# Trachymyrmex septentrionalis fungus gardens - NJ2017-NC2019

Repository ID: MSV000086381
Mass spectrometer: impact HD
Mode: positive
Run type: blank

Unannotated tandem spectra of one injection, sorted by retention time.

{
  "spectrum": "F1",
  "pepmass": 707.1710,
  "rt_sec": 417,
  "mz_values": [707.171, 184.054, 357.061, 355.061, 299.052, 356.062, 361.018, 301.048, 223.046, 360.023, 225.030, 373.091, 300.055, 431.082, 286.996, 371.089, 358.059, 372.093, 285.996, 430.080, 429.089, 224.049],
  "intensity_values": [100, 24, 14, 10, 7, 7, 6, 6, 5, 5, 4, 4, 4, 3, 3, 3, 3, 3, 3, 3, 2, 2]
}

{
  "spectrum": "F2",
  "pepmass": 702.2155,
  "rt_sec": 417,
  "mz_values": [355.061, 184.054, 299.050, 359.020, 223.047, 356.064, 284.997, 357.060, 371.092, 429.081, 225.031, 360.023, 300.051, 281.038, 341.008, 297.070, 73.014, 430.084, 149.022, 372.092, 224.049, 266.985],
  "intensity_values": [100, 92, 63, 52, 52, 44, 30, 28, 26, 24, 18, 16, 16, 14, 13, 12, 11, 11, 10, 10, 9, 8]
}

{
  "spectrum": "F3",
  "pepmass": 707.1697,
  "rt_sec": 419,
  "mz_values": [707.168, 184.054, 357.061, 356.064, 355.063, 185.056, 301.051, 566.549, 704.609, 704.489, 223.047, 411.355, 225.026, 431.080, 285.002, 358.064, 167.036, 73.014, 371.091, 705.569, 705.483, 361.019],
  "intensity_values": [100, 75, 16, 11, 9, 8, 6, 6, 6, 5, 5, 5, 5, 5, 4, 4, 4, 4, 4, 4, 4, 4]
}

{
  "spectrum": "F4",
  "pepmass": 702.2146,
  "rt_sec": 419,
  "mz_values": [184.054, 355.061, 359.021, 223.047, 299.050, 284.999, 371.091, 185.057, 225.029, 356.064, 429.081, 357.059, 360.020, 282.264, 361.016, 341.015, 149.023, 358.053, 167.036],
  "intensity_values": [100, 36, 21, 19, 17, 11, 10, 9, 9, 8, 8, 7, 7, 5, 5, 5, 4, 4, 4]
}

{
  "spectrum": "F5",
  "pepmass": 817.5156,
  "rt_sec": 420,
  "mz_values": [591.497, 184.056, 592.498, 353.257, 817.512, 815.578, 678.601, 579.279, 593.501, 354.256, 603.537, 814.708, 814.628, 109.040, 183.122, 814.556],
  "intensity_values": [100, 44, 39, 23, 20, 11, 7, 7, 6, 5, 5, 5, 5, 5, 5, 5]
}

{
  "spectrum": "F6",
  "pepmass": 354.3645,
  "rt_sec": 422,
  "mz_values": [354.365, 284.284, 167.972, 285.285, 172.148, 158.134],
  "intensity_values": [100, 43, 4, 4, 4, 4]
}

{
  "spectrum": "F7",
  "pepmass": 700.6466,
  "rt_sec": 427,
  "mz_values": [282.267, 184.054, 682.637, 355.061, 264.256, 300.279, 664.626, 683.640, 265.239, 252.255, 283.269, 359.021, 646.616, 299.050, 700.655, 680.650, 223.048, 95.056, 356.061, 442.384, 684.640, 647.617],
  "intensity_values": [100, 62, 45, 34, 29, 22, 22, 21, 19, 17, 17, 13, 12, 12, 11, 11, 11, 9, 9, 8, 8, 8]
}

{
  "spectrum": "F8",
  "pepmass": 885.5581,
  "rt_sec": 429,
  "mz_values": [885.557, 575.264, 576.268, 515.243, 547.271, 516.244, 869.564, 825.539, 593.276, 473.235, 577.269, 870.566, 722.632, 459.213, 827.550],
  "intensity_values": [100, 40, 19, 12, 6, 5, 3, 3, 2, 2, 2, 2, 2, 2, 2]
}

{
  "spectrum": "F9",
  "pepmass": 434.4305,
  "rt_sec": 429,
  "mz_values": [434.432, 406.436, 196.188, 224.185, 431.438, 407.438, 81.038, 95.057, 197.191, 432.434, 404.411],
  "intensity_values": [100, 87, 47, 32, 25, 13, 11, 9, 9, 8, 7]
}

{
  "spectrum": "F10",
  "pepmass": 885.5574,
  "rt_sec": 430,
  "mz_values": [885.556, 575.265, 576.266, 515.240, 547.270, 516.246, 473.232, 577.267, 593.276, 825.529, 548.275, 869.559, 827.546, 722.626, 826.535, 870.564],
  "intensity_values": [100, 33, 14, 9, 4, 4, 3, 3, 3, 2, 2, 2, 2, 2, 2, 1]
}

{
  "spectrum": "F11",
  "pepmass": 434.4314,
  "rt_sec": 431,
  "mz_values": [434.429, 406.436, 196.189, 407.436, 224.184, 431.436, 142.135, 292.291, 197.195, 119.063, 172.999, 225.186, 95.057, 416.414],
  "intensity_values": [100, 87, 38, 23, 21, 14, 9, 9, 8, 7, 6, 6, 5, 5]
}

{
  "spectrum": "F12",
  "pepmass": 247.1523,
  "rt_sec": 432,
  "mz_values": [124.061, 148.063, 107.033, 165.092, 125.063],
  "intensity_values": [100, 27, 12, 7, 6]
}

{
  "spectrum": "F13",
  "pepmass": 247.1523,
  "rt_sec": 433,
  "mz_values": [124.062, 148.064, 165.095, 107.034, 125.064],
  "intensity_values": [100, 22, 10, 7, 5]
}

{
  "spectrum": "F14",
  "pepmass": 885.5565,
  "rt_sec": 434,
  "mz_values": [885.556, 575.263, 576.267, 547.267, 722.628, 516.247, 827.551, 515.242, 825.527, 869.567, 593.286, 883.632, 828.560, 577.275, 882.684, 883.708, 548.285, 723.630, 870.562, 882.639, 826.531, 487.239],
  "intensity_values": [100, 24, 10, 5, 5, 4, 3, 3, 3, 3, 2, 2, 2, 2, 1, 1, 1, 1, 1, 1, 1, 1]
}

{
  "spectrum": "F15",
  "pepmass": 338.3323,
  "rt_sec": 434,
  "mz_values": [256.249, 338.337, 97.072, 107.056, 149.108, 296.319, 123.092, 88.047, 121.075, 109.076, 114.064, 135.094, 205.178, 218.850],
  "intensity_values": [100, 90, 77, 65, 54, 53, 50, 49, 45, 40, 40, 36, 34, 34]
}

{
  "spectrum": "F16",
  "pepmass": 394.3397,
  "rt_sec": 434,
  "mz_values": [394.340, 134.072, 323.249, 322.243, 159.097, 235.117, 392.210, 131.064],
  "intensity_values": [100, 13, 2, 2, 2, 1, 1, 1]
}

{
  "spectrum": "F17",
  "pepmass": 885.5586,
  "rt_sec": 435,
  "mz_values": [885.558, 575.264, 576.270, 515.240, 722.626, 827.551, 547.272, 825.536, 826.541, 828.548, 593.280, 473.230, 548.267, 577.271, 516.245, 883.696, 594.280, 870.564, 882.620, 487.242, 488.257, 575.505],
  "intensity_values": [100, 18, 7, 5, 5, 4, 4, 3, 3, 2, 2, 2, 2, 1, 1, 1, 1, 1, 1, 1, 1, 1]
}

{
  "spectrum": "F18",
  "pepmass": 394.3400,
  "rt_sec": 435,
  "mz_values": [394.340, 134.072, 323.252, 322.241, 324.251, 135.073, 147.094, 159.093, 392.196],
  "intensity_values": [100, 13, 4, 2, 1, 1, 1, 1, 1]
}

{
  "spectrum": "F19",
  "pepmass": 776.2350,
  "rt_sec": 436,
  "mz_values": [355.060, 299.052, 356.063, 359.020, 371.093, 223.048, 284.999, 429.083, 357.059, 281.040, 300.050, 372.092, 184.054, 360.021, 430.085, 297.069, 225.030, 341.011, 167.035, 224.048, 149.021, 361.019],
  "intensity_values": [100, 47, 37, 37, 37, 33, 27, 21, 20, 15, 15, 14, 13, 13, 12, 11, 11, 10, 9, 9, 8, 8]
}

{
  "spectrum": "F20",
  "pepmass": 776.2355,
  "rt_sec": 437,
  "mz_values": [355.061, 299.051, 359.019, 223.049, 371.094, 356.062, 284.998, 429.083, 360.021, 357.061, 184.054, 300.051, 372.095, 225.028, 281.039, 341.009, 297.071, 167.035, 445.117, 373.086, 430.084, 285.999],
  "intensity_values": [100, 51, 37, 32, 32, 30, 28, 20, 16, 16, 15, 13, 13, 13, 12, 11, 11, 10, 8, 8, 8, 7]
}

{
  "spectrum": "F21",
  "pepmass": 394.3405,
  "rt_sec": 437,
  "mz_values": [394.340, 134.072, 323.255, 135.075, 322.244, 184.868, 324.258, 355.248, 109.074, 179.050, 335.211, 133.080, 337.159],
  "intensity_values": [100, 14, 3, 2, 2, 1, 1, 1, 1, 1, 1, 1, 1]
}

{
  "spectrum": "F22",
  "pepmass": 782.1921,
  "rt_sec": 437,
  "mz_values": [782.191, 356.063, 357.060, 722.629, 299.052, 355.060, 361.018, 358.058, 301.048, 223.046, 723.626, 431.079, 286.997, 285.998, 359.024, 284.998, 373.092, 225.036, 432.081, 359.057, 224.052, 167.035],
  "intensity_values": [100, 18, 13, 13, 9, 8, 8, 8, 8, 8, 7, 6, 6, 6, 4, 4, 4, 4, 4, 4, 4, 3]
}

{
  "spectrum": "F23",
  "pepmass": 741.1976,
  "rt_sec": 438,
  "mz_values": [299.050, 359.020, 167.034, 281.040, 415.030, 149.023, 239.078, 360.019, 300.052, 355.060, 225.026, 344.970, 284.996, 361.015, 416.031, 429.083, 147.042, 341.007, 301.050, 739.597, 356.064, 417.033],
  "intensity_values": [100, 60, 43, 33, 32, 28, 24, 24, 22, 18, 17, 17, 15, 14, 12, 10, 10, 10, 9, 9, 8, 8]
}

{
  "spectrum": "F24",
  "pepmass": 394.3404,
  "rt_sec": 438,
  "mz_values": [394.340, 134.072, 323.250, 322.244, 135.078, 324.254],
  "intensity_values": [100, 16, 4, 2, 1, 1]
}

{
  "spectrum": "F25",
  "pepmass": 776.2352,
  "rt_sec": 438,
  "mz_values": [355.062, 299.051, 359.020, 356.063, 371.092, 223.046, 429.082, 357.059, 284.996, 300.051, 281.040, 167.034, 184.054, 372.093, 301.047, 341.008, 360.022, 430.082, 361.016, 225.030, 373.086, 297.072],
  "intensity_values": [100, 45, 40, 38, 31, 30, 22, 19, 19, 12, 12, 11, 11, 11, 11, 10, 10, 10, 9, 9, 9, 8]
}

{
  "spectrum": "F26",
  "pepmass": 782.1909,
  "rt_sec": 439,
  "mz_values": [782.192, 722.629, 357.060, 355.062, 358.061, 223.047, 301.052, 361.022, 184.053, 723.631, 356.057, 362.016, 225.026, 373.090, 299.047, 284.999, 359.018, 780.634, 372.096, 529.389, 431.081, 237.208],
  "intensity_values": [100, 21, 17, 12, 9, 7, 7, 7, 7, 6, 6, 5, 5, 5, 5, 5, 4, 4, 4, 4, 4, 3]
}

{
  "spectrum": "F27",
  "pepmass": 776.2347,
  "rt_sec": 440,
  "mz_values": [355.061, 299.052, 359.023, 223.047, 356.063, 429.083, 371.095, 184.054, 773.628, 284.998, 722.629, 357.061, 430.086, 772.614, 300.051, 225.028, 774.610, 773.566, 360.024, 149.022, 266.987, 372.092],
  "intensity_values": [100, 49, 45, 44, 39, 36, 33, 29, 28, 25, 21, 17, 17, 15, 14, 13, 13, 13, 12, 11, 10, 10]
}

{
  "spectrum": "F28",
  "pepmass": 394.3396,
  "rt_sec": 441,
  "mz_values": [394.340, 134.071],
  "intensity_values": [100, 14]
}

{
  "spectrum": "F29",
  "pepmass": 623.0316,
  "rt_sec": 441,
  "mz_values": [540.005, 623.033, 477.985, 558.015, 393.964, 475.990, 455.983, 415.967, 413.972, 331.943, 541.009, 351.951, 457.979, 289.932, 395.958, 373.959, 269.924, 353.946, 287.935],
  "intensity_values": [100, 100, 36, 32, 22, 20, 17, 16, 13, 12, 9, 9, 7, 7, 5, 5, 5, 4, 4]
}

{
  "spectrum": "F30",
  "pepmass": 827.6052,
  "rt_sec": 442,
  "mz_values": [827.601, 825.583, 529.344, 657.505, 531.363, 655.494, 184.055, 319.215, 825.678, 532.364, 656.480, 824.718, 229.127, 824.582, 530.359, 137.108],
  "intensity_values": [100, 18, 12, 7, 6, 5, 4, 4, 3, 3, 3, 2, 2, 2, 2, 2]
}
